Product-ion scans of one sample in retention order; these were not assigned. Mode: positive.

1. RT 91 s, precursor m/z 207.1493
ProductMz | abundance
207.1484 | 100
191.0929 | 12
162.0085 | 14
150.0925 | 14
85.9645 | 15

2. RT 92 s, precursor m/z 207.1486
ProductMz | abundance
207.1476 | 100
195.9664 | 8
194.0656 | 11
186.1119 | 12
125.9815 | 7
110.0717 | 9
84.9571 | 6

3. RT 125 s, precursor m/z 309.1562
ProductMz | abundance
309.1560 | 100
307.1291 | 11
302.0477 | 12
280.1211 | 85
275.0892 | 49
274.0896 | 10
251.0315 | 14
231.0669 | 20
225.0781 | 39
208.2511 | 14
205.1921 | 9
203.0994 | 14
201.0380 | 12
196.0501 | 9
191.0863 | 16
191.0188 | 10
181.0502 | 10
176.1576 | 11
168.0571 | 10
153.0404 | 10
152.0530 | 11
146.0245 | 11
144.0629 | 9
129.0253 | 23
126.0629 | 9
115.0353 | 10
84.0839 | 12
79.0508 | 9

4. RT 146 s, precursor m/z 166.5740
ProductMz | abundance
155.0577 | 71
152.0131 | 86
109.0657 | 100
84.9581 | 90

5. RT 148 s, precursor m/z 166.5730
ProductMz | abundance
141.0836 | 74
125.9742 | 36
116.0498 | 34
112.0074 | 32
107.0535 | 81
107.0192 | 34
84.9592 | 100

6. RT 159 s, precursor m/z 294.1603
ProductMz | abundance
294.1619 | 100
281.1215 | 4
280.0245 | 5
272.0435 | 4
212.1021 | 10
211.9879 | 6
207.0417 | 4
206.0597 | 5
195.0311 | 4
194.0447 | 4
190.1228 | 5
185.1157 | 9
184.1110 | 14
184.0866 | 3
182.0956 | 6
181.0415 | 4
172.1371 | 4
171.1041 | 8
170.0940 | 26
128.0563 | 4

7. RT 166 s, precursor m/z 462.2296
ProductMz | abundance
389.7279 | 8
373.0209 | 8
356.9187 | 4
347.1123 | 8
342.2123 | 41
341.2083 | 100
340.8526 | 6
317.2250 | 8
305.2018 | 9
301.1378 | 9
283.1656 | 13
278.8882 | 8
247.1406 | 6
244.9234 | 5
207.0510 | 10
198.0428 | 8
191.0896 | 14
187.1098 | 16
178.0775 | 14
170.1036 | 6
161.0959 | 7
97.0647 | 14
83.0488 | 8

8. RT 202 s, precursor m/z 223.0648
ProductMz | abundance
223.0652 | 100
209.0119 | 14
192.9974 | 14
188.1177 | 20
164.0662 | 33
144.0639 | 21
134.9914 | 30
124.0364 | 37
121.0094 | 29
102.9661 | 25

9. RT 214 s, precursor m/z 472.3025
ProductMz | abundance
472.3057 | 100
459.2489 | 6
455.2807 | 12
415.2914 | 9
391.1359 | 12
366.0564 | 7
337.6538 | 13
268.0054 | 9
254.1871 | 11
243.2068 | 8
217.0936 | 9
159.0126 | 11
139.0087 | 10
130.0766 | 12
91.0547 | 10

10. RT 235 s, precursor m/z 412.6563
ProductMz | abundance
397.1484 | 54
376.1455 | 53
367.1408 | 39
362.1095 | 19
359.1245 | 21
347.1052 | 22
342.0479 | 19
341.1425 | 20
331.1290 | 32
314.1638 | 19
314.0894 | 37
307.0948 | 32
306.0939 | 38
285.0693 | 23
279.0787 | 26
276.0704 | 24
265.0584 | 23
252.0893 | 23
228.0433 | 33
227.0457 | 100
219.0370 | 23
213.0370 | 23
205.0753 | 21
179.0160 | 20

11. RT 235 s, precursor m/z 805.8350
ProductMz | abundance
805.8369 | 12
787.3560 | 8
786.3619 | 15
777.3146 | 8
776.3096 | 15
754.3328 | 21
749.3291 | 14
748.3180 | 11
716.2928 | 13
664.2975 | 10
663.2844 | 17
662.2837 | 14
558.1569 | 9
541.1474 | 9
540.1461 | 11
460.0860 | 10
451.0622 | 12
450.0604 | 30
436.0797 | 9
433.0535 | 10
432.0488 | 23
421.0680 | 9
384.0956 | 31
383.0871 | 100
370.0865 | 9
369.0822 | 36
362.1127 | 16
347.1012 | 32

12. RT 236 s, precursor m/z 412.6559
ProductMz | abundance
397.1402 | 31
376.1516 | 21
367.1340 | 27
362.1213 | 13
358.1370 | 11
339.0586 | 11
303.0374 | 10
293.0466 | 10
285.0773 | 21
280.0769 | 12
279.0752 | 19
277.0591 | 11
272.0831 | 11
261.0684 | 12
259.0794 | 11
228.0418 | 12
227.0464 | 100
220.0431 | 24
219.0381 | 12
213.0451 | 13
206.0366 | 10
190.0437 | 13
142.9983 | 14
123.0787 | 13
107.0861 | 10
95.0533 | 10

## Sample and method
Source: Homo sapiens
Instrument: maXis
Study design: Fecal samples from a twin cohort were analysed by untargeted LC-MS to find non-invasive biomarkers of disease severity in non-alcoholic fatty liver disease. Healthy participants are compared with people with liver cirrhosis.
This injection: clinical group: liver cirrhosis; method: reverse phase C18, ESI positive, maXis II; extract: methanol-water (1:1); material: feces
Data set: twin study
Tags: fecal, NAFLD, twins
Accession: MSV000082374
